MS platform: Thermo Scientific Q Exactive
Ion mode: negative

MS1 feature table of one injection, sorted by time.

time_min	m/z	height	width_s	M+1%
3.86	80.965	3.9e4	14	-
3.86	564.997	3.7e4	21	-
3.87	140.964	1.6e5	9	-
3.87	130.135	1.4e5	6	-
3.87	141.071	1.4e5	6	-
3.87	419.957	6.4e4	8	-
3.87	182.921	3.6e4	4	-
3.87	135.895	3.4e4	19	-
3.88	396.018	3.1e4	13	-
3.89	124.991	1.7e5	16	-
3.90	164.035	3.2e5	44	-
3.90	211.000	1.6e5	38	-
3.90	208.025	6.0e4	33	-
3.90	142.998	4.7e4	20	-
3.90	353.007	3.2e4	32	-
3.91	187.072	4.0e4	10	-
3.91	120.018	3.9e4	9	-
3.92	181.070	3.7e5	30	-
3.92	179.989	4.3e4	32	-
3.94	122.025	8.8e4	72	-
3.95	140.964	1.7e5	5	-
3.95	130.040	8.6e4	7	-
3.95	116.032	6.1e4	9	-
3.95	120.980	6.0e4	19	-
3.95	83.001	4.5e4	6	-
3.96	168.013	4.7e4	31	-
3.97	183.005	3.2e5	42	-
3.97	120.987	3.5e4	6	-
3.99	123.964	3.3e5	4	-
4.02	123.963	3.2e5	14	-
4.03	140.964	1.7e5	3	-
4.04	141.071	2.1e5	2	-
4.04	262.069	7.8e4	42	-
4.05	116.112	9.1e4	19	-
4.05	327.063	5.4e4	35	-
4.10	105.961	5.7e4	112	-
4.12	229.144	3.1e4	23	-
4.14	120.035	5.7e4	156	-
4.15	140.963	2.4e5	9	-
4.16	116.032	1.2e5	9	-
